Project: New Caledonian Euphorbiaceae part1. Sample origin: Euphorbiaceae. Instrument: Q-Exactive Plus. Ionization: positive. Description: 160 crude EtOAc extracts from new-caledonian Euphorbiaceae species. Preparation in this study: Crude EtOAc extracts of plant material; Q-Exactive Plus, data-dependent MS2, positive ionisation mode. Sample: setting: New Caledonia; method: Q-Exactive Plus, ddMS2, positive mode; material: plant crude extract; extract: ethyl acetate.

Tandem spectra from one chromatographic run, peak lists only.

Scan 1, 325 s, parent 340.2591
60.0564 6
67.0549 12
81.0704 18
95.0860 11
98.0969 42
123.0920 7
140.1183 100
236.1756 6
254.1866 4

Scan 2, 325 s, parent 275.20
67.0549 26
79.0549 23
81.0704 42
91.0547 49
93.0703 26
95.0860 31
105.0703 78
107.0857 25
119.0858 69
131.0856 27
133.1013 100
145.1012 32
147.1169 72
275.2006 97

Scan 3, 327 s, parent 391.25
57.0706 14
71.0862 13
149.0235 100
391.2461 57

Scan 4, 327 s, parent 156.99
74.9383 31
92.9488 10
97.0083 6
106.9926 15
115.9647 100
125.0031 20
133.9751 20

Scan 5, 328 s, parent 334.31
60.0564 100
61.0535 6
61.0598 6
69.0706 27
70.0740 9
72.0564 9
81.0706 44
82.0739 18
95.0861 9
96.0895 4
196.1813 10
197.1847 12

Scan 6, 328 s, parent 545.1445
427.0806 26
429.0993 21
441.0977 14
444.0819 13
445.0913 30
456.0814 17
459.1077 100
460.1122 23
470.0999 22
471.1078 48
487.1022 64
488.1050 14
502.1241 10
545.1437 11

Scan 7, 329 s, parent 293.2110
57.0342 31
64.0783 32
67.0548 40
81.0704 50
93.0701 48
95.0494 26
95.0858 49
105.0701 30
107.0858 36
119.0858 29
121.1014 26
133.1012 28
219.1743 100
293.2102 27

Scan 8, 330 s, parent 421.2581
93.0701 41
95.0858 52
105.0701 37
107.0857 77
109.1013 45
119.0858 54
121.1013 76
133.1011 71
135.0805 92
135.1168 55
145.1008 42
147.1168 100
159.1170 49
161.1323 47

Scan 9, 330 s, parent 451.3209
107.0857 39
119.0857 78
121.1014 35
133.1010 50
135.0802 99
145.1010 39
147.1167 43
173.1324 31
175.1116 59
175.1479 41
187.1480 100
189.1637 90
201.1635 51
203.1428 68

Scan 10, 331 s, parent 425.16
350.1150 17
351.1199 12
363.0848 26
364.0910 12
366.1095 16
367.1137 10
378.1095 100
379.1149 78
394.1435 43
395.1093 45
409.1276 62
410.1341 90
411.1376 10
425.1553 10

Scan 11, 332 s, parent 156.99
74.9380 31
92.9483 10
97.0078 5
106.9921 12
115.9641 100
125.0025 16
133.9745 20

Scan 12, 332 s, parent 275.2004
55.0549 27
67.0548 42
79.0546 47
81.0703 33
91.0545 33
93.0702 35
105.0700 56
107.0857 53
109.1013 35
119.0855 58
133.1010 67
147.1166 54
149.0959 100
275.2001 64

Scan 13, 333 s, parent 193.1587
69.0705 27
93.0703 26
95.0495 28
95.0859 21
107.0858 36
109.0650 100
109.1015 21
119.0856 30
123.1168 27
133.1012 31
135.1168 59
137.0959 22
175.1481 58
193.1587 79

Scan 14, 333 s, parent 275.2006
67.0548 50
79.0547 54
81.0704 44
91.0547 38
93.0703 48
105.0702 61
107.0858 62
109.1014 39
119.0857 60
121.1013 36
133.1012 72
147.1168 53
149.0961 100
275.2005 57

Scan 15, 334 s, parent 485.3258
95.0858 43
107.0859 29
109.1013 22
119.0858 23
121.1013 20
161.0958 29
173.1329 24
175.1481 21
187.1480 30
403.2999 22
421.3098 68
449.3068 30
467.3154 100
468.3189 24

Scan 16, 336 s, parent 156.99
74.9380 30
92.9484 10
97.0079 5
106.9921 12
115.9641 100
125.0025 17
133.9745 20

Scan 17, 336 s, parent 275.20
67.0547 33
79.0546 41
81.0704 49
91.0546 52
93.0702 43
105.0701 79
107.0857 45
119.0856 77
131.0855 31
133.1011 100
145.1011 29
147.1166 77
149.0959 57
275.2004 96

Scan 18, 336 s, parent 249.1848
57.0705 31
137.0597 14
193.1222 100
194.1257 8
249.1847 55

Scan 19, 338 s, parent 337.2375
67.0549 37
69.0705 74
81.0704 55
83.0860 22
85.0652 83
93.0702 20
95.0859 62
97.0651 33
107.0858 34
109.1014 66
121.1013 31
123.1168 19
147.1166 21
223.1691 100

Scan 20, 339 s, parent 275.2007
67.0548 36
71.0860 43
81.0703 42
91.0546 45
93.0702 42
95.0859 41
105.0701 81
107.0856 39
119.0856 66
133.1010 99
147.1167 66
159.1167 38
210.1488 44
275.2002 100

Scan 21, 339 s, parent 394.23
98.0967 17
219.1354 100
220.1388 22
311.1170 10
375.2142 7

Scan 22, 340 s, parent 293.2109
67.0548 57
71.0860 100
79.0546 42
81.0703 66
91.0545 48
93.0702 70
95.0857 69
99.0806 42
105.0702 46
107.0857 48
133.1011 46
151.1116 63
161.0962 46
177.1272 88

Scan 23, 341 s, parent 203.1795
81.0703 27
84.9601 12
93.0702 14
95.0858 57
105.0702 40
107.0859 35
109.1014 42
119.0856 29
121.1014 32
123.1168 13
133.1012 42
147.1168 68
161.1322 26
203.1793 100

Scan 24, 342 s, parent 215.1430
105.0701 23
119.0856 39
131.0854 31
145.1011 48
155.0854 21
157.1011 15
159.0802 20
159.1167 29
169.1010 25
173.0958 21
182.1089 24
187.1479 38
197.1323 48
215.1428 100

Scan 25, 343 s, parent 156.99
74.9380 32
92.9484 10
97.0078 4
106.9922 10
115.9642 100
125.0025 15
133.9746 21

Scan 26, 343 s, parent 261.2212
67.0547 44
79.0546 43
81.0703 73
93.0701 100
95.0858 66
107.0857 78
121.1011 96
131.0853 39
135.1166 65
149.1322 48
161.1321 39
173.1325 38
243.2105 82
261.2206 72

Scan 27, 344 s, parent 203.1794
69.0704 10
81.0704 33
93.0703 13
95.0859 52
105.0702 32
107.0858 37
109.1014 38
119.0857 26
121.1013 25
123.1168 10
133.1013 35
147.1168 74
161.1323 20
203.1794 100

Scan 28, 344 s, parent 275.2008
55.0549 32
63.8927 29
67.0548 34
79.0547 32
81.0704 42
91.0546 54
95.0858 27
105.0702 83
107.0858 39
119.0857 100
131.0854 27
133.1012 79
147.1167 49
275.2006 81

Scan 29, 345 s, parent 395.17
98.0967 100
182.1538 17
311.1169 53
312.1218 5

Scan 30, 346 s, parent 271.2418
69.0705 37
81.0704 53
95.0859 60
105.0701 44
107.0858 37
109.1014 50
119.0856 33
121.1013 35
161.1326 44
175.1481 37
189.1637 62
201.1638 69
215.1793 51
271.2419 100

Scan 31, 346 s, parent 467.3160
81.0704 61
107.0859 64
119.0858 51
121.1015 54
133.1012 81
135.0806 100
145.1013 43
147.1170 43
149.0961 42
159.1167 63
161.1323 40
173.1327 41
175.1482 59
217.1585 51

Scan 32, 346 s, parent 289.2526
81.0704 24
95.0858 43
107.0857 11
109.1014 18
121.1012 14
135.1167 14
137.1324 11
139.1117 54
149.1323 12
151.1481 18
153.1272 100
161.1322 12
271.2416 46
289.2522 43

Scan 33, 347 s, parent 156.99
74.9381 30
92.9485 11
97.0079 4
106.9922 10
115.9642 100
125.0026 12
133.9746 20

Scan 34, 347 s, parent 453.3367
81.0703 51
95.0860 100
107.0858 67
109.1015 55
119.0857 49
121.1013 82
133.1010 78
135.1170 59
145.1009 45
147.1166 53
159.1167 70
173.1326 60
435.3276 60
453.3375 96

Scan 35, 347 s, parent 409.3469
81.0704 29
95.0859 69
107.0858 47
109.1014 41
121.1013 47
133.1012 28
149.1325 59
163.1481 39
175.1481 37
177.1637 78
187.1480 30
189.1637 31
203.1795 100
205.1587 58

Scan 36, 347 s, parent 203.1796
69.0705 14
81.0703 27
91.0546 11
95.0859 51
105.0701 69
107.0858 23
109.1014 44
119.0857 36
121.1013 21
133.1011 58
147.1167 100
161.1324 35
175.1480 18
203.1793 90

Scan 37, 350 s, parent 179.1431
67.0548 79
79.0547 55
81.0704 100
83.0496 35
83.0860 23
91.0546 42
93.0703 45
95.0859 86
97.0651 41
105.0702 30
119.0857 40
133.1012 27
161.1323 26
179.1429 77

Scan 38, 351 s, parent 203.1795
69.0704 14
81.0703 27
91.0546 12
95.0859 52
105.0701 60
107.0858 26
109.1014 43
119.0857 39
121.1013 23
133.1012 52
147.1167 100
161.1323 30
175.1483 16
203.1794 95

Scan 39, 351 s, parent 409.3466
81.0704 30
95.0859 74
107.0857 49
109.1014 49
121.1013 54
133.1012 34
147.1167 32
149.1325 68
163.1480 43
175.1481 37
177.1637 75
187.1481 28
203.1794 100
205.1586 54

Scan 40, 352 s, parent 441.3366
69.0704 45
81.0704 61
95.0859 87
107.0857 87
109.1013 67
119.0855 66
121.1013 91
133.1012 66
135.1168 67
147.1169 45
161.1324 52
175.1479 56
187.1483 49
205.1588 100

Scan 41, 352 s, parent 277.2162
55.0549 17
67.0548 26
69.0705 22
71.0861 16
79.0547 47
81.0703 43
93.0702 100
95.0858 30
105.0702 20
107.0858 62
121.1013 42
135.1168 43
149.1324 20
277.2158 17

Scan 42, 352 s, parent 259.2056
105.0701 100
117.0701 37
129.0698 35
131.0855 39
143.0855 65
145.1012 26
147.1167 87
161.1324 99
173.1323 53
185.1326 42
189.1274 48
199.1479 51
241.1951 35
259.2054 40

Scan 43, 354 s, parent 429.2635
145.1010 16
187.1116 19
197.0960 14
201.0912 16
211.1115 21
215.1065 15
225.0909 44
229.0858 21
239.1064 64
243.1014 40
257.1169 17
341.2470 100
342.2497 16
365.2475 41

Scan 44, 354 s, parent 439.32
81.0703 47
95.0859 100
107.0858 66
109.1013 67
119.0855 48
121.1013 70
133.1012 46
175.1482 49
189.1641 52
199.1473 38
203.1432 56
203.1793 35
217.1586 55
439.3209 36

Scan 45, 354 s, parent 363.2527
81.0705 22
93.0702 26
95.0858 37
107.0858 45
109.1014 28
119.0855 24
121.1013 37
133.1013 24
135.0804 100
135.1168 23
147.1166 38
149.0962 26
161.1322 24
363.2529 21

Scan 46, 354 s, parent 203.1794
69.0705 10
81.0704 26
93.0702 11
95.0859 51
105.0702 39
107.0858 28
109.1014 40
119.0857 32
121.1013 19
133.1012 42
147.1168 76
161.1324 25
175.1480 12
203.1794 100

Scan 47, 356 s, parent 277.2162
67.0549 61
69.0705 54
79.0548 57
81.0340 50
81.0704 69
93.0703 100
95.0496 44
95.0860 40
105.0702 35
107.0858 62
121.1014 37
133.1013 31
135.1169 33
277.2161 42

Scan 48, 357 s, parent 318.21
60.0450 7
62.0465 7
69.0706 7
81.0703 12
95.0857 11
104.8619 6
105.0703 8
107.0858 8
109.1014 13
119.0858 7
135.1160 11
137.1316 7
159.1160 7
318.2109 100

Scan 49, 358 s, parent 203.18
69.0704 15
81.0703 38
93.0703 12
95.0859 51
105.0701 47
107.0858 33
109.1014 42
119.0857 46
121.1014 29
123.1168 13
133.1012 48
147.1168 99
161.1324 31
203.1795 100

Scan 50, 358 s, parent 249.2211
55.0549 47
67.0549 58
69.0704 78
79.0548 43
81.0339 100
81.0704 87
93.0701 39
95.0495 66
95.0859 49
107.0858 39
109.1016 36
133.1010 45
151.1117 66
249.2211 50

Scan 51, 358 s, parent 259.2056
81.0704 24
95.0861 27
105.0702 45
119.0857 30
131.0854 25
133.1015 28
147.1166 34
157.1012 26
161.1327 31
171.1163 31
185.1323 26
189.1274 25
241.1949 32
259.2057 100

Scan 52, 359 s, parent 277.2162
67.0548 67
69.0705 53
79.0547 60
81.0340 57
81.0704 76
91.0546 31
93.0702 100
95.0495 51
95.0859 42
105.0702 35
107.0858 54
133.1011 30
151.1117 30
277.2160 46

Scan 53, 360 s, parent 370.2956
69.0705 16
81.0703 23
84.0448 64
86.0606 34
88.0761 42
95.0858 21
98.0604 100
100.0761 27
116.0708 61
124.0758 17
142.0860 22
304.2632 33
322.2736 37
352.2845 65

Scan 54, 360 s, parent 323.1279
135.0441 44
149.0597 100
150.0631 4
163.0753 7
171.0803 7
201.0909 26

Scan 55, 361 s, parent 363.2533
81.0705 34
93.0704 22
95.0861 36
107.0859 44
109.1015 27
111.0809 20
121.1015 43
135.0806 100
135.1169 23
139.0756 21
149.0963 17
149.1326 40
153.0912 22
161.1327 22

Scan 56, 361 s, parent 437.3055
81.0704 74
95.0860 89
105.0703 68
107.0858 67
109.1015 71
119.0859 88
133.1013 81
145.1012 82
147.1170 100
159.1169 81
161.1327 66
173.1325 75
187.1481 68
201.1638 74

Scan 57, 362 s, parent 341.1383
105.0701 12
123.0441 5
133.0648 23
135.0440 100
136.0473 5
149.0232 24
149.0597 16
150.0263 5
151.0388 25
163.0752 77
164.0789 5
175.0753 5
201.0907 9
219.1013 13

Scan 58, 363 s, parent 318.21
60.0451 8
67.0549 8
81.0701 6
95.0861 11
107.0861 9
119.0855 10
121.1016 11
123.1174 6
133.1009 8
135.0809 8
145.1019 6
149.0962 6
161.1325 8
318.2116 100

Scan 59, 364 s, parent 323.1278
119.0492 4
135.0441 43
149.0597 100
150.0632 4
163.0753 9
171.0802 6
201.0910 25

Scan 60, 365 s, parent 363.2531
81.0705 26
93.0703 19
95.0860 39
107.0859 41
109.1015 21
111.0807 20
121.1014 38
135.0806 100
135.1170 19
139.0754 20
149.1326 37
153.0911 22
161.1326 24
285.2215 18

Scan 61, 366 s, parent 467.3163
95.0859 38
121.1014 37
133.1013 44
159.1169 65
173.1325 63
175.1120 38
185.1325 50
187.1482 44
189.1640 45
213.1275 100
215.1431 38
403.2998 47
449.3058 55
467.3167 92

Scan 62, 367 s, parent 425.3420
95.0859 96
107.0858 68
109.1014 64
119.0857 56
121.1014 77
133.1013 55
147.1168 51
149.1324 65
163.1481 68
175.1481 65
187.1480 91
189.1638 100
201.1636 53
203.1796 52

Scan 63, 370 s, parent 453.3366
95.0859 49
107.0858 42
119.0857 43
121.1012 44
133.1011 34
145.1012 34
147.1169 33
159.1166 33
173.1323 36
175.1481 44
187.1480 100
201.1637 46
215.1792 36
407.3318 35

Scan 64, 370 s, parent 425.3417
81.0704 53
95.0859 100
107.0859 82
109.1015 69
119.0857 52
121.1014 93
133.1013 71
135.1171 62
147.1169 60
173.1326 52
175.1482 52
187.1481 77
189.1638 65
215.1794 56

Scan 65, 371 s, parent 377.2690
81.0704 20
95.0858 29
107.0858 39
109.1015 24
119.0858 22
121.1013 40
133.1013 22
135.0805 100
135.1169 26
147.1168 37
149.0960 26
153.0908 19
301.2160 19
319.2265 24

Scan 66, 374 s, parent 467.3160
107.0858 9
119.0856 9
121.1013 10
147.1167 9
187.1480 16
203.1428 9
205.1581 9
215.1428 11
233.1532 10
299.2001 12
431.2941 8
449.3049 41
450.3077 9
467.3153 100

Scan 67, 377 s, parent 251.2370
57.0342 34
57.0706 34
67.0548 35
69.0705 25
71.0861 27
81.0704 58
83.0860 18
91.0578 14
93.0702 12
95.0859 100
97.1015 13
109.1014 40
121.1014 19
169.1586 50

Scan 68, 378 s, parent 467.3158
81.0703 7
95.0861 9
107.0860 11
109.1012 9
119.0855 10
121.1014 8
147.1169 7
161.1327 7
187.1484 10
217.1588 7
233.1536 7
421.3094 8
449.3050 26
467.3145 100

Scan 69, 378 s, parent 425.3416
81.0703 57
95.0858 89
107.0857 56
109.1014 51
119.0856 45
121.1012 60
133.1011 59
147.1167 42
149.1324 51
163.1480 50
175.1479 54
187.1480 64
189.1636 100
203.1792 43

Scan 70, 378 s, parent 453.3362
95.0859 48
107.0857 33
109.1014 36
119.0856 39
121.1012 37
133.1010 33
175.1479 40
177.1633 29
187.1479 100
189.1636 52
201.1636 35
203.1794 33
389.3200 35
407.3300 54

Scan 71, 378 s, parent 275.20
64.0042 39
81.0703 40
95.0859 57
105.0702 69
107.0858 71
109.1014 44
119.0857 97
121.1013 84
133.1012 57
135.0805 100
135.1168 34
229.1950 57
257.1897 45
275.2007 99

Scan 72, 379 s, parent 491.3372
81.0704 47
95.0860 50
107.0860 52
109.1014 100
121.1011 40
123.1171 53
135.0804 40
135.1169 34
151.0753 51
179.1062 36
255.2112 37
273.2210 48
301.2159 44
319.2269 53

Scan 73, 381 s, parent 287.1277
173.0960 23
187.1113 4
201.0909 6
215.1072 4
215.1425 5
217.0859 8
228.1142 4
233.0806 36
245.0806 18
245.1171 4
259.0961 6
269.1169 6
272.1041 11
287.1275 100

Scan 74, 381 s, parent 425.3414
81.0704 65
95.0858 100
105.0701 53
107.0858 69
109.1014 64
119.0856 59
121.1013 72
133.1012 62
135.1167 48
147.1168 47
149.1326 39
175.1481 61
187.1479 45
189.1637 96

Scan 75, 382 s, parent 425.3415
81.0703 47
95.0858 100
105.0701 40
107.0857 66
109.1013 60
119.0856 63
121.1012 65
133.1011 54
135.1166 40
147.1166 43
149.1323 38
175.1479 50
187.1479 41
189.1635 69

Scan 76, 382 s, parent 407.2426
69.0704 10
81.0703 17
95.0858 27
105.0701 9
107.0857 14
109.1013 14
119.0856 16
121.1012 14
133.1011 10
145.1010 12
187.1479 44
203.1793 12
319.2263 100
320.2299 9

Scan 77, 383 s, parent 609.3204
211.0261 36
223.0265 19
225.0418 23
229.0366 56
233.0470 24
235.0626 44
245.0837 23
291.0887 100
293.1048 92
309.0974 24
311.1154 71
411.1822 35
465.2338 19
496.2118 25

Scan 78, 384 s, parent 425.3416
81.0703 53
95.0858 100
105.0701 28
107.0857 59
109.1013 57
119.0856 45
121.1013 61
133.1011 48
135.1166 32
147.1166 35
149.1322 34
175.1480 49
187.1479 37
189.1636 58

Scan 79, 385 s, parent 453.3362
81.0703 32
95.0858 72
107.0857 40
109.1013 36
119.0856 44
121.1012 56
133.1010 35
135.1169 32
145.1010 32
175.1480 45
187.1478 100
189.1637 41
201.1639 32
203.1792 38

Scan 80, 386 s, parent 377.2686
81.0705 24
93.0703 22
95.0859 38
107.0859 47
109.1015 30
119.0857 24
121.1013 46
133.1013 23
135.0805 100
135.1168 29
147.1169 37
149.0959 25
159.1168 25
161.1325 27

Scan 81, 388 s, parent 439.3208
81.0703 56
95.0858 100
107.0858 67
109.1013 69
119.0856 46
121.1012 71
133.1010 49
135.1166 38
147.1167 44
173.1320 36
175.1477 36
203.1433 41
217.1587 41
439.3190 36

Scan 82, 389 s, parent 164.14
72.9376 14
90.9480 7
107.0856 3
113.9638 54
131.9742 14
164.1432 100

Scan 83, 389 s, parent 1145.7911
212.1643 5
298.2122 4
311.2326 100
312.2351 7
382.3059 5
410.3011 97
411.3038 9
523.3854 21
608.4386 7

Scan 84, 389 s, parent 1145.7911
212.1642 6
311.2325 100
312.2355 22
382.3053 5
410.3009 90
411.3040 27
523.3852 16
524.3883 8
608.4380 6

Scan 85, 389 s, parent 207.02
111.0807 12
115.9642 100
133.9746 24

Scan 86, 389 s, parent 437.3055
63.9059 29
95.0858 31
107.0858 31
109.1013 25
119.0856 27
121.1012 28
133.1011 30
145.1013 18
159.1168 22
177.1273 30
201.1275 24
201.1636 20
269.1890 18
437.3032 100

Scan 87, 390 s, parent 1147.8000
212.1641 7
311.2325 100
312.2357 50
313.2383 7
382.3062 4
410.3011 79
411.3041 59
412.3067 11
523.3854 13
524.3883 15
609.4418 5

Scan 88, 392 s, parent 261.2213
67.0548 51
79.0547 56
81.0703 82
93.0702 100
95.0858 70
107.0857 81
109.1014 31
121.1013 92
135.1168 80
149.1324 63
161.1324 29
163.1480 48
243.2105 50
261.2209 70

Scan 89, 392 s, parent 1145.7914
212.1643 5
298.2124 4
311.2327 100
312.2348 7
325.2480 5
382.3062 5
410.3012 95
411.3042 9
523.3854 21
608.4393 8

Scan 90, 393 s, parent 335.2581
57.0342 28
67.0548 65
69.0704 20
79.0547 22
81.0703 100
93.0702 37
95.0858 94
107.0858 37
109.1014 55
121.1012 44
133.1011 21
135.1168 35
149.1325 23
335.2568 20

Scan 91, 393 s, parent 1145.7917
212.1644 6
298.2124 4
311.2328 100
312.2359 21
325.2486 5
382.3073 4
410.3014 89
411.3045 27
523.3860 16
524.3890 8
608.4387 5
